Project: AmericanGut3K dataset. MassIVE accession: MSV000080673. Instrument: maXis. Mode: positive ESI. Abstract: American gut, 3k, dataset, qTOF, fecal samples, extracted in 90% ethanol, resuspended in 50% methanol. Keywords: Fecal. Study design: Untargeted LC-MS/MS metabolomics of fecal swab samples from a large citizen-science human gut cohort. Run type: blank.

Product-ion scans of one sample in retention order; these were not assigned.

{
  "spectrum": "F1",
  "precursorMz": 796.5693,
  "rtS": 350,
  "ions": [[89.061, 451], [89.103, 313], [169.101, 470], [213.142, 509], [217.143, 999], [261.098, 685], [286.250, 646], [313.210, 490], [355.237, 451], [386.843, 353], [496.248, 509], [505.350, 431], [523.225, 392], [539.983, 353], [562.014, 372], [594.027, 470], [603.011, 490], [623.427, 372], [655.135, 333], [659.300, 607], [687.026, 509], [711.009, 372], [729.940, 451], [737.810, 646], [743.429, 587], [743.781, 568], [747.013, 451], [778.211, 411]]
}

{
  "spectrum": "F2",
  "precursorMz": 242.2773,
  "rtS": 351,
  "ions": [[84.056, 945], [124.118, 567], [134.037, 999], [136.038, 702], [178.991, 648], [190.960, 513], [199.011, 648], [204.119, 702]]
}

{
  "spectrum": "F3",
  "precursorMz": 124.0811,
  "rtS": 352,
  "ions": [[113.960, 999]]
}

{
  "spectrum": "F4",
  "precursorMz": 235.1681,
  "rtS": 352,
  "ions": [[80.942, 43], [123.115, 43], [125.029, 66], [133.099, 56], [171.082, 53], [179.109, 53], [180.108, 58], [192.940, 61], [193.940, 43], [212.879, 66], [216.952, 122], [235.167, 999]]
}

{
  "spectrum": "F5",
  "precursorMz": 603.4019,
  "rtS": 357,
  "ions": [[99.080, 61], [177.019, 129], [191.177, 85], [205.089, 68], [221.042, 98], [221.098, 115], [244.158, 85], [442.140, 68], [557.194, 75], [581.054, 68], [601.443, 88], [603.407, 999]]
}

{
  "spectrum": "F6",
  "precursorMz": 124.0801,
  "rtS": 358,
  "ions": [[83.060, 999]]
}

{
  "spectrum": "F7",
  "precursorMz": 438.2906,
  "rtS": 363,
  "ions": [[81.028, 46], [121.024, 96], [140.085, 58], [315.172, 58], [379.172, 55], [379.202, 52], [396.981, 61], [397.173, 49], [418.958, 58], [434.284, 75], [435.312, 78], [436.278, 67], [438.287, 999]]
}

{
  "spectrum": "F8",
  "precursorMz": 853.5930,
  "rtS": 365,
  "ions": [[87.081, 31], [168.944, 17], [193.100, 21], [242.882, 18], [501.403, 16], [555.775, 23], [571.175, 16], [665.202, 17], [727.378, 28], [737.529, 18], [749.203, 20], [772.072, 18], [785.999, 18], [793.021, 18], [794.091, 22], [798.992, 17], [806.988, 40], [849.650, 38], [853.589, 999]]
}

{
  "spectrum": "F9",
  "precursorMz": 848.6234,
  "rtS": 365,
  "ions": [[101.100, 674], [115.074, 824], [117.077, 999], [135.100, 674], [153.091, 599], [211.019, 524], [237.066, 449], [287.090, 874], [298.201, 524], [318.177, 500], [325.089, 500], [397.177, 500], [425.175, 400], [535.970, 500], [621.404, 474], [660.012, 574], [773.783, 500], [807.992, 474], [845.224, 924]]
}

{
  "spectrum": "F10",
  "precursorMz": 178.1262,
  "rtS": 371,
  "ions": [[85.064, 53], [119.048, 130], [121.014, 43], [135.924, 56], [160.943, 77], [178.123, 999]]
}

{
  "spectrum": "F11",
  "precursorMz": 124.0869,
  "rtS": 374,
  "ions": [[96.057, 55], [98.059, 64], [107.059, 43], [124.088, 999]]
}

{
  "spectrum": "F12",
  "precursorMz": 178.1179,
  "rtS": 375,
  "ions": [[93.072, 173], [119.049, 999], [120.056, 148], [122.069, 148], [126.967, 111], [128.952, 117]]
}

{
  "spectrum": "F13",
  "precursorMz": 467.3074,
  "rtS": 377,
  "ions": [[80.948, 92], [175.136, 67], [186.121, 98], [208.073, 107], [227.203, 49], [290.224, 86], [364.918, 107], [373.212, 64], [382.090, 55], [419.314, 159], [423.328, 64], [424.323, 67], [430.912, 52], [432.197, 187], [464.289, 89], [465.275, 86], [467.312, 999]]
}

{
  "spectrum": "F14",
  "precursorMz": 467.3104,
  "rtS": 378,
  "ions": [[81.032, 50], [100.075, 64], [117.090, 104], [155.010, 45], [164.909, 50], [164.927, 40], [175.074, 52], [229.158, 52], [318.932, 59], [321.796, 38], [333.105, 66], [340.074, 52], [347.203, 83], [395.211, 57], [402.230, 40], [425.206, 38], [449.096, 50], [467.310, 999]]
}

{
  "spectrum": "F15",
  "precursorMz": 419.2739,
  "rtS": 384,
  "ions": [[82.945, 44], [139.075, 53], [182.125, 83], [191.075, 55], [284.909, 53], [311.241, 55], [312.999, 44], [367.724, 92], [371.227, 44], [399.178, 72], [417.260, 72], [419.280, 999]]
}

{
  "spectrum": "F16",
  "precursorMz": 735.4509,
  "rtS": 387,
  "ions": [[89.058, 70], [154.072, 40], [203.131, 78], [302.936, 78], [303.180, 40], [345.245, 68], [375.255, 65], [491.269, 113], [509.298, 45], [520.168, 40], [531.012, 85], [537.826, 88], [623.113, 48], [631.380, 43], [633.444, 50], [689.450, 115], [690.472, 45], [695.291, 75], [731.490, 80], [732.099, 43], [733.468, 65], [735.449, 999]]
}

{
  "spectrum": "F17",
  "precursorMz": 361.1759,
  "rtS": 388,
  "ions": [[77.005, 67], [107.087, 77], [124.088, 55], [133.029, 67], [189.129, 52], [245.190, 45], [255.228, 60], [303.089, 42], [305.244, 47], [311.316, 90], [324.908, 55], [326.237, 130], [327.230, 52], [327.275, 60], [328.270, 57], [349.017, 92], [359.242, 60], [361.175, 999]]
}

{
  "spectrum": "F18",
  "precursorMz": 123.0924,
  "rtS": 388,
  "ions": [[80.045, 158], [97.068, 297], [99.946, 218], [113.962, 178], [123.092, 999]]
}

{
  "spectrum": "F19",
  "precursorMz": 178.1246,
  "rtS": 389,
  "ions": [[91.056, 98], [119.049, 155], [135.079, 66], [145.070, 128], [159.965, 54], [178.122, 999]]
}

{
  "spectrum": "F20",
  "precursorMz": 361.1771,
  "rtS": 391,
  "ions": [[121.098, 49], [133.030, 74], [195.116, 49], [199.073, 38], [256.009, 51], [299.261, 42], [301.138, 36], [308.945, 49], [323.997, 49], [361.179, 999]]
}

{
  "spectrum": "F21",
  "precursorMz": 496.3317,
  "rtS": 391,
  "ions": [[90.067, 78], [98.984, 178], [117.089, 97], [157.125, 78], [174.995, 62], [186.126, 88], [191.026, 62], [235.087, 78], [261.126, 104], [301.343, 62], [309.807, 84], [377.118, 71], [379.043, 55], [397.170, 58], [421.851, 58], [438.980, 140], [441.215, 55], [461.089, 65], [469.343, 55], [471.190, 58], [476.302, 71], [493.224, 68], [496.334, 999]]
}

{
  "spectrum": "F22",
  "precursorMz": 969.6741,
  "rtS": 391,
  "ions": [[247.148, 81], [271.204, 53], [306.043, 69], [365.045, 76], [376.227, 66], [465.134, 58], [529.735, 81], [546.994, 71], [631.880, 46], [796.696, 53], [823.000, 41], [856.891, 46], [865.452, 48], [927.132, 58], [930.951, 41], [944.040, 76], [954.724, 69], [955.325, 53], [965.674, 53], [966.696, 102], [966.747, 51], [969.679, 999]]
}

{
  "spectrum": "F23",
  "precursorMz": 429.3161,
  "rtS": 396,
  "ions": [[82.945, 73], [117.087, 57], [138.056, 65], [138.988, 73], [168.038, 68], [188.106, 70], [194.997, 51], [226.951, 79], [285.316, 46], [319.085, 51], [324.325, 43], [390.985, 57], [427.168, 73], [427.393, 92], [427.654, 43], [429.319, 999]]
}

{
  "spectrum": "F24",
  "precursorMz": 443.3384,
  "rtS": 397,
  "ions": [[80.946, 85], [125.034, 82], [161.130, 99], [162.079, 126], [179.150, 82], [207.208, 123], [209.985, 82], [342.195, 61], [374.805, 76], [386.742, 93], [399.219, 55], [408.289, 64], [423.069, 82], [429.248, 50], [441.189, 53], [443.336, 999]]
}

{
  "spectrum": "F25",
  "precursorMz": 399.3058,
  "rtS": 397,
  "ions": [[164.151, 104], [180.090, 65], [247.931, 53], [249.180, 56], [256.041, 65], [256.127, 53], [347.000, 65], [362.933, 81], [377.001, 53], [397.326, 73], [397.470, 73], [399.304, 999]]
}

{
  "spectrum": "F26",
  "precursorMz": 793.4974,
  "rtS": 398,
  "ions": [[163.045, 64], [171.056, 52], [177.107, 82], [184.072, 55], [189.109, 67], [195.032, 76], [200.857, 55], [357.892, 64], [419.241, 70], [448.857, 55], [475.248, 73], [499.264, 82], [515.287, 55], [591.382, 76], [595.110, 61], [631.380, 64], [698.446, 70], [730.370, 67], [747.380, 87], [747.488, 125], [748.455, 61], [748.503, 140], [753.470, 84], [754.980, 55], [789.542, 122], [790.530, 67], [790.960, 102], [793.497, 999]]
}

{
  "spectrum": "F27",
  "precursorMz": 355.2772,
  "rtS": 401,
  "ions": [[77.004, 46], [79.020, 70], [82.946, 54], [93.038, 93], [95.016, 105], [123.118, 54], [131.089, 41], [132.989, 35], [149.101, 58], [156.931, 46], [159.118, 75], [201.167, 33], [211.046, 54], [256.134, 37], [266.105, 68], [275.212, 50], [283.242, 41], [297.061, 52], [297.165, 48], [311.266, 50], [314.271, 50], [314.298, 97], [322.207, 41], [324.897, 75], [331.300, 314], [351.242, 52], [353.234, 43], [355.279, 999]]
}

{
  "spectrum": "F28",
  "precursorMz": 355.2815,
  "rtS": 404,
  "ions": [[77.008, 44], [95.017, 25], [98.104, 34], [100.067, 18], [117.053, 31], [117.076, 33], [123.039, 20], [179.014, 21], [256.747, 33], [295.276, 49], [297.289, 36], [312.016, 41], [313.295, 27], [313.314, 30], [314.976, 32], [331.304, 126], [332.306, 44], [355.283, 999]]
}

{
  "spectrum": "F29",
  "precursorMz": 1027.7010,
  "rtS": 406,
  "ions": [[213.108, 53], [229.197, 45], [301.092, 100], [349.181, 47], [509.788, 78], [509.938, 53], [511.526, 64], [524.054, 53], [622.028, 70], [685.006, 58], [707.026, 64], [835.575, 45], [878.955, 50], [967.309, 45], [989.997, 50], [1023.551, 45], [1025.681, 47], [1025.790, 67], [1025.952, 50], [1027.714, 999]]
}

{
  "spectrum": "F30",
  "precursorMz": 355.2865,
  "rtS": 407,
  "ions": [[75.026, 226], [79.020, 139], [96.015, 235], [111.116, 261], [113.080, 469], [115.079, 304], [118.031, 217], [121.066, 243], [131.088, 278], [132.086, 200], [135.085, 356], [147.120, 226], [149.072, 243], [164.917, 182], [169.201, 174], [198.178, 200], [267.983, 261], [285.261, 156], [309.237, 217], [311.280, 226], [313.294, 347], [315.302, 200], [331.305, 999], [332.301, 191], [333.310, 226], [349.309, 226], [352.217, 182], [353.279, 148]]
}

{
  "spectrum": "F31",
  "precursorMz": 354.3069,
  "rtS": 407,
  "ions": [[75.028, 314], [101.043, 247], [117.072, 419], [131.088, 181], [203.114, 323], [313.290, 457], [314.293, 314], [331.298, 999], [332.305, 257]]
}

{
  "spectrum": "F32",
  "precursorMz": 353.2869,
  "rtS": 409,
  "ions": [[75.026, 221], [101.048, 221], [105.071, 252], [107.052, 137], [113.074, 153], [131.091, 221], [152.096, 313], [162.015, 236], [219.173, 160], [230.141, 267], [238.993, 183], [267.327, 282], [293.166, 183], [313.299, 625], [313.877, 122], [331.253, 168], [331.303, 999], [332.318, 198], [349.314, 244], [351.154, 191], [353.284, 313]]
}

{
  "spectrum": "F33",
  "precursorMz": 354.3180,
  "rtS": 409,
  "ions": [[82.950, 289], [93.035, 263], [95.016, 999], [113.077, 421], [126.090, 302], [139.142, 210], [145.103, 394], [153.005, 302], [243.011, 394], [313.296, 237], [315.294, 237], [331.288, 762], [331.317, 447], [337.221, 223], [349.313, 223], [354.317, 394]]
}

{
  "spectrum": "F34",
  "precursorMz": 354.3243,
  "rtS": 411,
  "ions": [[75.023, 309], [77.004, 340], [79.021, 474], [95.014, 206], [103.056, 206], [113.025, 350], [117.070, 227], [149.096, 216], [193.096, 196], [231.168, 288], [231.216, 288], [234.176, 278], [297.139, 247], [331.232, 391], [331.267, 185], [331.305, 999], [337.280, 165], [349.325, 340]]
}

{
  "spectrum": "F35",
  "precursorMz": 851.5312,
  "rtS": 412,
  "ions": [[87.044, 31], [188.105, 55], [295.167, 29], [307.680, 47], [342.995, 39], [348.940, 50], [386.226, 31], [440.210, 31], [473.269, 31], [617.604, 29], [667.222, 65], [691.448, 29], [747.475, 74], [757.798, 32], [768.002, 39], [791.746, 52], [805.459, 42], [805.519, 112], [806.519, 74], [807.987, 28], [831.510, 28], [847.584, 84], [848.560, 62], [849.542, 58], [849.650, 32], [851.535, 999]]
}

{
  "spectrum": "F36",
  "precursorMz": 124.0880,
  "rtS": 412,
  "ions": [[79.053, 61], [83.059, 73], [107.056, 63], [124.085, 999]]
}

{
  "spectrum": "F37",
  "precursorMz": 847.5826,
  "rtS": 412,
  "ions": [[87.044, 999], [145.073, 275], [187.057, 384], [241.103, 351], [283.261, 231], [301.250, 253], [355.240, 220], [391.111, 209], [457.279, 198], [459.340, 198], [522.507, 253], [565.706, 307], [589.344, 198], [656.874, 286], [703.498, 209], [756.365, 220], [786.870, 198], [805.517, 450]]
}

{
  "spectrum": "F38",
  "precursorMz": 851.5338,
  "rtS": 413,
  "ions": [[88.048, 72], [175.130, 52], [207.129, 88], [241.103, 44], [298.247, 58], [311.193, 32], [362.301, 46], [437.263, 44], [454.076, 36], [499.255, 34], [505.120, 40], [524.102, 66], [613.268, 38], [620.427, 48], [643.003, 50], [701.485, 38], [705.439, 40], [705.936, 38], [742.910, 32], [759.527, 110], [797.217, 44], [800.987, 34], [805.521, 274], [806.538, 46], [848.589, 42], [849.068, 34], [849.550, 72], [851.536, 999]]
}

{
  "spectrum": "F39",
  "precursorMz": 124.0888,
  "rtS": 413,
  "ions": [[83.061, 37], [124.087, 999]]
}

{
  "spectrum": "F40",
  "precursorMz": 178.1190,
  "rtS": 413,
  "ions": [[91.053, 199], [119.051, 284], [120.055, 81], [122.057, 65], [158.960, 55], [178.122, 999]]
}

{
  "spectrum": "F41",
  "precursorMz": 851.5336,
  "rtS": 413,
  "ions": [[87.045, 85], [100.083, 43], [150.066, 59], [178.990, 61], [180.904, 65], [217.003, 70], [275.092, 45], [283.262, 45], [309.871, 79], [313.272, 50], [353.900, 47], [375.236, 56], [413.273, 43], [439.711, 45], [464.211, 45], [531.301, 54], [546.954, 43], [617.686, 52], [661.398, 47], [669.612, 43], [791.435, 50], [805.528, 63], [806.532, 50], [807.554, 50], [807.995, 81], [844.992, 59], [848.582, 43], [851.537, 999]]
}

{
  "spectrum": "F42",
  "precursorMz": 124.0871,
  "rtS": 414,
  "ions": [[123.091, 167], [124.043, 37], [124.067, 79], [124.087, 999]]
}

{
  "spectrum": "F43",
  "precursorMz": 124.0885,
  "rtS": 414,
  "ions": [[83.060, 20], [116.974, 31], [124.087, 999]]
}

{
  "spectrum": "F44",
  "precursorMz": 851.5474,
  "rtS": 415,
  "ions": [[87.046, 66], [179.017, 62], [189.063, 76], [203.132, 101], [227.994, 66], [234.114, 73], [343.224, 87], [354.024, 87], [390.907, 111], [420.994, 104], [473.136, 76], [475.993, 55], [603.534, 87], [646.531, 76], [647.017, 108], [707.496, 59], [768.980, 114], [771.758, 87], [805.536, 225], [812.970, 69], [847.586, 208], [848.565, 55], [849.645, 62], [851.539, 999]]
}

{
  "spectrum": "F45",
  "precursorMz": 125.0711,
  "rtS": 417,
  "ions": [[85.067, 999]]
}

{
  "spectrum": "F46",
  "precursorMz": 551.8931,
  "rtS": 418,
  "ions": [[80.945, 373], [81.033, 999], [99.082, 346], [117.092, 453], [160.114, 240], [176.135, 306], [186.116, 466], [262.195, 360], [292.231, 266], [293.204, 453], [373.222, 360], [387.187, 386], [499.224, 240], [514.228, 253], [534.572, 280]]
}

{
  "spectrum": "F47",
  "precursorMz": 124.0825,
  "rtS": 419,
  "ions": [[84.045, 29], [108.956, 15], [124.086, 999]]
}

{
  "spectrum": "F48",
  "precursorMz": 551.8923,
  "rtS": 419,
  "ions": [[81.031, 512], [119.086, 609], [186.123, 536], [186.900, 390], [187.127, 901], [261.017, 999], [286.876, 755], [292.217, 585], [309.218, 634], [310.306, 463], [349.255, 414], [487.327, 536], [511.400, 463], [515.197, 463], [515.372, 390], [534.392, 439], [549.076, 755]]
}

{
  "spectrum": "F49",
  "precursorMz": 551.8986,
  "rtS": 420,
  "ions": [[80.948, 541], [109.103, 624], [117.090, 999], [141.082, 437], [175.138, 853], [186.126, 645], [207.090, 520], [232.968, 375], [233.178, 333], [344.868, 416], [348.116, 395], [372.094, 479], [373.364, 333], [453.219, 666], [459.837, 458], [481.308, 603], [505.327, 437], [506.194, 520], [510.973, 354], [511.232, 416], [513.177, 687], [514.996, 687], [521.842, 354], [548.016, 853], [549.293, 541], [549.368, 437], [551.896, 479]]
}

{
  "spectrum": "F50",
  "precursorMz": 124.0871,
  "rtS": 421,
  "ions": [[83.060, 71], [124.087, 999]]
}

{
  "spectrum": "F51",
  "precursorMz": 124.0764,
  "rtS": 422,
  "ions": [[83.060, 999]]
}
